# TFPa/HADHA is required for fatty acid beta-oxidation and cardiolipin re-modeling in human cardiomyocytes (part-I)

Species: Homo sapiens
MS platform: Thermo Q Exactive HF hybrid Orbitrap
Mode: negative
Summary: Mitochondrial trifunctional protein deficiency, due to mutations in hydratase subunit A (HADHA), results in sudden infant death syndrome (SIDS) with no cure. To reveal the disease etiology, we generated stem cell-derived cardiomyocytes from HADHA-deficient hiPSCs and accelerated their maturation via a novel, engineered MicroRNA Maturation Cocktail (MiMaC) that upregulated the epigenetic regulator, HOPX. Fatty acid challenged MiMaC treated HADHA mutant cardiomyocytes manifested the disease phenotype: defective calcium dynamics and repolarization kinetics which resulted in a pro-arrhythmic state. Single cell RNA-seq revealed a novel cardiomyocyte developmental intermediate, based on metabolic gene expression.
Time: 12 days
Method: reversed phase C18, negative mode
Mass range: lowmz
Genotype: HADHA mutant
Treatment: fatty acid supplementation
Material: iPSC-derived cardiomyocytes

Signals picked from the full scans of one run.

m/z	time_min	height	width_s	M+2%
891.6804	8.89	1.3e5	5	-
359.1536	8.89	2.0e5	14	-
345.1376	8.90	2.0e5	13	-
212.9273	8.90	1.5e5	4	-
215.8962	8.91	1.4e5	18	-
263.9500	8.91	1.9e5	14	-
727.5036	8.91	1.2e5	2	-
317.1606	8.91	1.2e5	3	-
212.0182	8.92	7.9e5	16	-
738.5036	8.92	4.1e5	7	-
256.0830	8.92	1.2e5	9	-
212.0155	8.93	6.2e5	7	-
106.0398	8.93	4.8e5	178	-
116.9273	8.94	1.0e6	3	-
208.3507	8.95	1.3e5	6	-
212.0523	8.95	1.2e5	7	-
139.0059	8.96	6.1e5	8	-
739.5073	8.96	2.7e5	7	-
160.9785	8.97	1.6e5	5	-
122.0347	8.98	1.7e5	6	-
739.0053	8.98	3.7e5	7	-
112.9844	8.99	9.5e5	2	-
211.2266	9.00	2.0e5	2	-
212.9274	9.00	1.9e5	2	-
216.9336	9.02	1.3e5	15	-
212.0967	9.03	1.3e5	10	-
121.9429	9.03	1.3e5	5	-
112.9844	9.03	1.1e6	6	-
102.9556	9.04	1.4e5	13	-
102.9307	9.05	3.7e5	59	-
116.9197	9.05	3.2e5	55	-
116.9713	9.05	2.8e5	13	-
395.2656	9.05	1.4e5	6	-
508.3498	9.05	1.2e5	4	-
243.9530	9.06	5.4e5	11	-
919.6022	9.06	1.9e5	2	-
262.9763	9.06	1.9e5	14	-
344.9791	9.06	1.3e5	9	-
118.9683	9.06	1.2e5	8	-
223.0198	9.09	1.6e5	16	-
158.9381	9.09	2.6e5	15	-
212.0556	9.09	1.7e5	4	-
122.0347	9.09	1.6e5	8	-
291.0075	9.09	1.4e5	4	-
705.5536	9.10	1.5e5	6	-
143.0200	9.10	1.2e5	6	-
212.1281	9.11	6.5e5	7	-
245.0680	9.11	1.4e5	2	-
795.5963	9.11	1.2e5	3	-
143.9904	9.12	1.6e5	10	-
122.0347	9.13	1.6e5	3	-
700.4882	9.14	1.3e5	2	-
200.8584	9.14	1.1e5	4	-
112.9844	9.14	9.5e5	2	-
139.0059	9.14	5.5e5	5	-
212.1354	9.14	2.3e5	4	-
212.0154	9.15	5.4e5	4	-
822.6144	9.15	1.1e5	4	-
713.4955	9.16	5.2e5	4	-
370.2441	9.16	1.9e5	8	-
139.0059	9.17	6.1e5	4	-
345.1376	9.17	1.7e5	13	-
820.6431	9.17	1.5e5	6	-
239.0951	9.17	1.3e5	3	-
473.2824	9.17	1.2e5	6	-
290.9689	9.17	1.2e5	4	-
227.0922	9.17	1.1e5	2	-
726.5038	9.19	6.7e5	6	-
507.3781	9.19	2.2e5	6	-
135.8937	9.19	2.0e5	4	-
136.8905	9.19	3.7e5	7	-
212.9263	9.19	1.8e5	7	-
211.2280	9.19	1.7e5	6	-
212.0966	9.19	1.5e5	5	-
208.3528	9.19	1.4e5	12	-
212.0489	9.19	1.2e5	2	-
212.1318	9.21	7.9e5	16	-
212.0149	9.21	5.3e5	3	-
112.9844	9.24	9.0e5	5	-
263.9499	9.24	1.8e5	13	-
821.6435	9.24	1.2e5	2	-
212.1000	9.26	1.3e5	3	-
116.9273	9.27	1.2e6	9	-
619.4620	9.27	1.7e5	7	-
739.5119	9.27	1.7e5	5	-
891.6794	9.27	1.2e5	3	-
101.9325	9.28	1.2e6	15	-
297.2436	9.30	1.3e5	14	-
158.9381	9.31	2.7e5	19	-
212.9276	9.31	1.8e5	3	-
215.8997	9.32	1.3e5	9	-
208.3499	9.32	1.2e5	4	-
114.9351	9.33	2.5e5	86	-
122.0347	9.33	1.5e5	4	-
370.2440	9.35	1.8e5	17	-
212.0557	9.36	2.8e5	4	-
208.3532	9.36	1.3e5	8	-
212.0524	9.38	1.4e5	11	-
277.0282	9.38	1.2e5	9	-
212.1280	9.39	5.3e5	6	-
212.9282	9.40	1.6e5	4	-
116.9273	9.41	1.2e6	2	-
211.2281	9.41	1.7e5	4	-
577.4152	9.41	1.5e5	3	-
212.0142	9.42	3.9e5	6	-
212.9255	9.42	2.0e5	3	-
481.3308	9.42	1.9e5	17	-
253.2172	9.43	1.3e5	6	-
116.9273	9.43	1.2e6	2	-
156.9800	9.43	8.5e5	79	-
139.0059	9.43	5.6e5	13	-
160.9729	9.43	4.3e5	75	-
701.4952	9.43	1.6e5	3	-
358.9950	9.43	1.5e5	6	-
185.9105	9.43	1.2e5	5	-
133.0396	9.45	1.3e5	2	-
127.0365	9.46	2.0e5	18	-
877.6647	9.46	1.5e5	4	-
212.1341	9.47	5.6e5	3	-
212.0591	9.47	3.8e5	127	-
469.2656	9.47	1.2e5	3	-
727.5116	9.48	1.7e5	7	-
134.8935	9.48	1.6e5	5	-
714.5038	9.48	1.5e5	3	-
212.1285	9.49	6.6e5	5	-
212.0150	9.49	6.4e5	5	-
212.0558	9.50	3.0e5	2	-
112.9844	9.51	1.1e6	7	-
135.0348	9.51	1.7e5	83	-
215.8995	9.54	1.3e5	10	-
208.3504	9.54	1.3e5	16	-
728.0132	9.54	1.3e5	7	-
220.0197	9.54	2.4e5	63	-
116.9273	9.56	1.1e6	5	-
141.0184	9.56	1.5e5	4	-
159.9780	9.56	4.7e5	79	-
805.6248	9.59	2.6e5	22	-
469.2657	9.59	1.6e5	11	-
759.6184	9.59	1.4e5	4	-
620.4646	9.59	1.3e5	3	-
212.0192	9.59	7.2e5	3	-
158.9381	9.59	2.1e5	11	-
127.0372	9.60	1.6e5	3	-
156.0557	9.62	1.4e5	12	-
806.6275	9.63	2.2e5	16	-
172.9571	9.63	1.4e5	12	-
212.1310	9.64	7.6e5	25	-
821.6435	9.64	1.4e5	3	-
208.3536	9.64	1.4e5	8	-
215.8961	9.64	1.4e5	10	-
116.9273	9.64	1.1e6	2	-
116.9197	9.64	3.3e5	34	-
216.9335	9.64	2.0e5	18	-
391.3187	9.64	1.3e5	2	-
135.0347	9.66	1.5e5	20	-
122.0348	9.68	1.8e5	33	-
178.0613	9.68	1.4e5	6	-
139.0059	9.69	5.3e5	10	-
819.6406	9.69	4.9e5	26	-
226.9627	9.69	1.6e5	12	-
144.0267	9.69	1.3e5	3	-
160.9786	9.69	2.0e5	34	-
240.9785	9.69	1.3e5	3	-
212.0524	9.69	1.2e5	5	-
212.9258	9.70	1.9e5	4	-
211.2282	9.70	1.7e5	3	-
117.0446	9.72	1.4e5	12	-
141.0190	9.72	1.4e5	7	-
141.0521	9.75	2.7e5	33	-
118.9683	9.75	1.6e5	39	-
148.0506	9.75	1.6e5	6	-
116.9273	9.76	1.1e6	9	-
212.0203	9.76	6.2e5	4	-
116.9713	9.76	4.1e5	16	-
340.9405	9.76	1.9e5	4	-
157.9698	9.76	1.2e5	2	-
140.9851	9.78	1.3e5	4	-
212.0523	9.79	1.7e5	3	-
197.0479	9.79	1.2e5	3	-
212.9277	9.80	1.9e5	6	-
208.3503	9.80	1.3e5	2	-
212.0476	9.80	1.2e5	6	-
820.6435	9.81	2.9e5	8	-
211.2258	9.81	1.8e5	2	-
365.2674	9.81	1.6e5	6	-
620.4644	9.81	1.5e5	4	-
145.0508	9.81	1.5e5	2	-
508.3769	9.81	1.4e5	5	-
919.7125	9.81	1.3e5	3	-
391.1980	9.81	1.2e5	4	-
878.6664	9.81	1.2e5	3	-
158.9381	9.82	2.5e5	10	-
578.4173	9.82	1.6e5	4	-
672.4168	9.82	1.4e5	4	-
117.0077	9.82	1.2e5	4	-
212.0968	9.83	1.4e5	3	-
212.1326	9.83	7.7e5	6	-
370.2439	9.83	1.5e5	3	-
212.0214	9.84	4.6e5	4	-
619.4620	9.84	3.5e5	53	-
391.3187	9.84	2.1e5	10	-
394.2885	9.84	1.8e5	5	-
380.2732	9.84	1.5e5	3	-
563.3992	9.84	1.3e5	3	-
288.9476	9.84	1.2e5	4	-
913.7078	9.84	1.1e5	2	-
140.9850	9.85	1.5e5	4	-
403.3067	9.85	1.3e5	7	-
141.0522	9.86	3.5e5	7	-
391.4312	9.86	1.4e5	3	-
939.7235	9.86	1.4e5	3	-
244.9528	9.87	1.3e5	5	-
141.0184	9.88	1.6e5	4	-
217.0025	9.89	7.2e5	275	-
116.9197	9.89	2.9e5	11	-
469.2654	9.89	1.8e5	2	-
141.0521	9.90	2.7e5	4	-
877.6644	9.90	1.3e5	8	-
137.0263	9.90	1.2e5	3	-
208.3536	9.90	1.2e5	4	-
102.9307	9.91	3.1e5	21	-
212.1323	9.91	7.2e5	1	-
212.9264	9.93	2.6e5	5	-
211.2275	9.93	2.3e5	2	-
253.2172	9.94	1.5e5	3	-
316.9845	9.94	1.3e5	5	-
243.9529	9.95	1.2e6	34	-
116.9273	9.95	1.0e6	12	-
185.9105	9.95	2.4e5	7	-
212.0969	9.98	1.5e5	5	-
145.0507	9.99	1.5e5	4	-
269.2125	9.99	1.4e5	9	-
578.4174	9.99	1.8e5	3	-
473.2824	9.99	1.7e5	4	-
451.3094	9.99	1.3e5	3	-
166.9928	9.99	1.2e5	4	-
212.1300	10.00	7.7e5	7	-
119.0239	10.00	2.2e5	45	-
178.0613	10.00	1.4e5	7	-
139.0059	10.01	6.0e5	24	-
965.7385	10.01	2.0e5	5	-
102.9556	10.01	1.9e5	16	-
266.9631	10.01	1.4e5	3	-
893.6825	10.01	1.2e5	4	-
263.9501	10.01	1.1e5	2	-
116.9197	10.02	2.5e5	12	-
245.0684	10.02	2.3e5	3	-
256.0830	10.02	1.8e5	6	-
620.4644	10.02	1.7e5	5	-
877.6645	10.02	1.7e5	6	-
172.9933	10.02	1.2e5	2	-
393.2952	10.03	8.2e5	96	-
212.0204	10.03	7.2e5	3	-
236.9712	10.03	4.2e5	175	-
508.3753	10.03	2.1e5	3	-
391.3119	10.03	2.0e5	5	-
991.7541	10.03	1.8e5	5	-
285.2706	10.03	1.4e5	4	-
323.2205	10.03	1.3e5	4	-
218.0056	10.03	1.3e5	4	-
360.1480	10.03	1.2e5	4	-
334.9504	10.03	1.2e5	9	-
558.3293	10.03	1.1e5	4	-
141.0521	10.04	3.3e5	6	-
142.0400	10.04	1.8e5	13	-
208.3507	10.04	1.3e5	16	-
212.0175	10.05	8.3e5	30	-
605.4467	10.05	1.6e5	14	-
140.9851	10.05	1.6e5	6	-
317.1605	10.05	1.3e5	4	-
349.2415	10.05	1.2e5	8	-
132.0192	10.05	3.4e5	11	-
156.9898	10.05	1.9e5	2	-
705.5536	10.05	1.6e5	5	-
403.3066	10.05	1.5e5	7	-
270.9750	10.05	1.3e5	4	-
284.9905	10.05	1.2e5	2	-
992.7579	10.06	2.2e5	4	-
966.7416	10.06	1.6e5	5	-
469.2656	10.09	1.5e5	3	-
135.0348	10.10	1.6e5	17	-
297.2435	10.11	2.3e5	4	-
123.0552	10.11	1.3e5	6	-
215.8954	10.11	1.2e5	3	-
211.2282	10.12	2.4e5	4	-
212.9262	10.12	2.1e5	4	-
158.9381	10.13	2.0e5	10	-
215.8988	10.13	1.5e5	3	-
389.2910	10.13	1.4e5	3	-
345.1376	10.14	1.7e5	11	-
777.5933	10.14	1.6e5	5	-
369.1589	10.14	1.3e5	4	-
339.2000	10.15	2.3e5	14	-
451.3104	10.15	1.5e5	3	-
212.0556	10.15	1.8e5	7	-
198.8965	10.15	1.3e5	3	-
117.0446	10.15	1.3e5	2	-
145.0506	10.15	1.2e5	3	-
212.0154	10.17	6.7e5	5	-
391.3187	10.19	2.0e5	7	-
311.2955	10.19	1.6e5	6	-
389.2912	10.19	1.4e5	3	-
291.0438	10.19	1.3e5	12	-
917.7237	10.19	1.4e5	4	-
208.3499	10.19	1.3e5	3	-
323.2205	10.19	1.2e5	9	-
141.0521	10.20	3.4e5	3	-
212.0190	10.22	7.7e5	3	-
212.1001	10.22	1.3e5	3	-
941.7387	10.23	4.2e5	6	60
130.0399	10.23	3.2e5	105	-
915.7225	10.23	3.0e5	4	-
465.3255	10.23	2.9e5	5	-
211.2273	10.23	1.9e5	3	-
777.5935	10.23	1.9e5	3	-
212.9268	10.23	1.8e5	3	-
157.0509	10.23	1.6e5	6	-
208.3529	10.23	1.5e5	8	-
215.8964	10.23	1.4e5	3	-
849.6333	10.23	1.4e5	2	-
935.7315	10.23	1.2e5	3	-
144.0267	10.25	2.0e5	8	-
282.2519	10.25	1.4e5	2	-
117.0077	10.25	1.4e5	3	-
212.0475	10.25	1.3e5	6	-
204.9400	10.25	1.3e5	4	-
212.1291	10.25	6.7e5	3	-
106.0398	10.25	4.1e5	98	-
143.9903	10.25	3.2e5	20	-
121.0395	10.25	2.0e5	40	-
166.9829	10.25	1.2e5	4	-
201.0249	10.26	3.5e5	249	-
620.4651	10.26	1.4e5	2	-
216.9335	10.26	1.2e5	4	-
212.0557	10.29	2.3e5	10	-
171.0664	10.30	1.2e5	3	-
119.9458	10.31	8.3e5	9	-
157.9697	10.31	2.2e5	2	-
117.0077	10.31	1.7e5	2	-
101.9796	10.31	1.6e5	2	-
140.9851	10.31	1.6e5	4	-
116.9273	10.32	1.1e6	9	-
139.0059	10.32	5.7e5	24	-
141.0522	10.32	4.0e5	7	-
892.6821	10.32	2.4e5	5	-
102.9556	10.32	2.1e5	11	-
337.2363	10.32	1.6e5	3	-
508.3764	10.32	1.5e5	4	-
117.9274	10.32	1.5e5	2	-
316.9848	10.32	1.3e5	2	-
558.3290	10.33	1.1e5	4	-
212.1310	10.33	8.0e5	38	-
123.0552	10.33	1.3e5	5	-
323.2205	10.34	1.6e5	4	-
232.0449	10.34	1.2e5	7	-
212.0157	10.35	7.3e5	4	-
208.3506	10.36	1.4e5	5	-
993.7703	10.37	2.3e5	6	50
968.7580	10.37	1.6e5	4	-
212.0193	10.38	7.7e5	5	-
132.0192	10.38	3.5e5	25	-
212.0500	10.38	1.6e5	3	-
231.0523	10.38	1.4e5	7	-
270.9750	10.39	1.3e5	8	-
222.9554	10.39	1.2e5	2	-
212.0933	10.39	3.0e5	43	-
967.7547	10.39	1.8e5	7	-
199.1698	10.39	1.6e5	4	-
253.2171	10.39	1.5e5	4	-
391.1500	10.39	1.2e5	4	-
211.2277	10.41	1.8e5	4	-
917.7385	10.41	1.6e5	6	-
116.9273	10.42	9.8e5	10	-
119.9458	10.42	9.2e5	11	-
117.0077	10.42	1.4e5	5	-
258.0802	10.42	1.3e5	3	-
121.9428	10.42	2.3e5	4	-
212.0535	10.42	1.9e5	6	-
118.9683	10.42	1.5e5	6	-
202.9868	10.44	5.8e5	215	-
143.1066	10.44	1.3e5	2	-
226.9626	10.45	1.2e5	5	-
145.0505	10.45	1.2e5	3	-
185.9105	10.45	1.7e5	6	-
146.0237	10.45	1.5e5	3	-
360.1480	10.45	1.3e5	3	-
116.0242	10.46	1.8e5	23	-
332.2705	10.46	1.3e5	2	-
340.9399	10.47	2.0e5	5	-
533.4066	10.47	1.2e5	11	-
216.9335	10.47	1.6e5	5	-
141.0521	10.48	3.9e5	8	-
166.9929	10.48	1.2e5	7	-
391.4310	10.49	1.4e5	9	-
578.4174	10.49	1.4e5	7	-
128.0035	10.50	2.1e5	59	-
111.0188	10.50	1.3e5	5	-
331.2674	10.53	5.5e5	114	-
118.0399	10.53	3.9e5	84	-
159.0660	10.53	2.0e5	56	-
